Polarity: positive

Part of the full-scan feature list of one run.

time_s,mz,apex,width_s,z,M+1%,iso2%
907,529.416,7.3e1,21,-,-,-
907,610.605,5.8e1,12,-,-,-
907,158.965,5.7e1,14,-,-,-
907,554.425,5.0e1,6,-,-,-
907,605.551,4.7e1,5,-,-,-
908,424.360,9.6e1,21,-,-,-
908,144.982,9.0e1,13,-,-,-
908,554.533,7.6e1,4,-,-,-
908,445.316,7.3e1,8,-,-,-
908,423.337,7.1e1,4,-,-,-
908,563.512,6.9e1,4,-,-,-
908,616.554,6.5e1,8,-,-,-
908,577.529,6.0e1,7,-,-,-
908,553.533,5.8e1,7,-,-,-
908,463.395,5.6e1,7,-,-,-
908,517.440,5.4e1,3,-,-,-
908,664.638,4.7e1,4,-,-,-
908,141.985,1.2e2,5,-,-,-
908,282.271,9.3e1,3,-,-,-
908,620.586,8.5e1,14,-,-,-
908,505.437,8.0e1,12,-,-,-
908,245.878,7.4e1,25,-,-,-
908,565.534,6.1e1,12,-,-,-
908,630.575,5.5e1,4,-,-,-
908,607.568,5.2e1,4,-,-,-
908,487.373,5.1e1,3,-,-,-
908,441.344,4.4e1,8,-,-,-
908,623.618,3.9e1,4,-,-,-
908,117.960,3.8e1,13,-,-,-
908,682.593,3.4e1,5,-,-,-
908,678.653,3.3e1,7,-,-,-
908,619.419,3.2e1,7,-,-,-
908,273.164,3.1e1,7,-,-,-
909,530.452,1.2e2,9,-,-,-
909,525.500,7.2e1,5,-,-,-
909,559.479,6.2e1,15,-,-,-
909,545.468,4.9e1,13,-,-,-
909,541.433,4.9e1,8,-,-,-
909,471.463,4.3e1,10,-,-,-
909,630.449,3.1e1,3,-,-,-
909,542.431,1.0e2,11,-,-,-
909,469.442,9.0e1,9,-,-,-
909,702.514,8.3e1,20,-,-,-
909,505.441,7.7e1,21,-,-,-
909,636.609,7.0e1,6,-,-,-
909,554.437,5.6e1,4,-,-,-
909,790.556,4.8e1,13,-,-,-
909,494.798,4.8e1,11,-,-,-
909,383.210,4.5e1,4,-,-,-
909,486.379,4.4e1,7,-,-,-
909,154.968,3.8e1,8,-,-,-
909,397.317,3.6e1,4,-,-,-
909,597.593,3.5e1,3,-,-,-
909,137.965,2.9e1,20,-,-,-
910,533.464,9.1e1,8,-,-,-
910,512.396,8.8e1,5,-,-,-
910,115.966,7.6e1,39,-,-,-
910,648.612,7.0e1,7,-,-,-
910,408.354,5.6e1,6,-,-,-
910,672.514,5.5e1,7,-,-,-
910,485.474,4.4e1,10,-,-,-
910,156.988,4.1e1,11,-,-,-
910,427.382,4.0e1,4,-,-,-
910,663.625,3.5e1,3,-,-,-
910,618.564,9.2e1,12,1,57,-
910,515.409,5.8e1,12,-,-,-
910,676.644,4.5e1,9,-,-,-
910,804.566,4.1e1,10,-,-,-
910,224.986,3.3e1,6,-,-,-
910,688.514,3.0e1,8,-,-,-
911,552.531,1.3e2,9,-,-,-
911,450.396,7.2e1,5,-,-,-
911,110.018,6.2e1,40,-,-,-
911,286.906,5.7e1,4,-,-,-
911,448.375,5.5e1,15,-,-,-
911,609.584,5.2e1,3,-,-,-
911,256.908,4.8e1,6,-,-,-
911,241.885,4.4e1,14,-,-,-
911,302.894,3.6e1,13,-,-,-
911,415.301,3.6e1,10,-,-,-
911,500.508,3.5e1,4,-,-,-
911,407.327,3.3e1,3,-,-,-
911,542.554,3.0e1,8,-,-,-
911,712.610,3.0e1,3,-,-,-
911,572.456,1.3e2,4,-,-,-
911,634.597,7.5e1,15,-,-,-
911,640.568,4.7e1,5,-,-,-
911,599.506,4.7e1,3,-,-,-
911,458.463,3.8e1,8,-,-,-
911,391.279,3.5e1,6,-,-,-
912,507.456,1.1e2,18,-,-,-
912,594.575,9.2e1,5,-,-,-
912,476.413,8.2e1,3,-,-,-
912,547.484,8.0e1,13,-,-,-
912,571.453,7.7e1,8,-,-,-
912,462.390,7.4e1,13,-,-,-
912,593.561,6.0e1,13,-,-,-
912,477.410,5.9e1,13,-,-,-
912,451.390,5.6e1,9,-,-,-
912,421.342,5.1e1,13,-,-,-
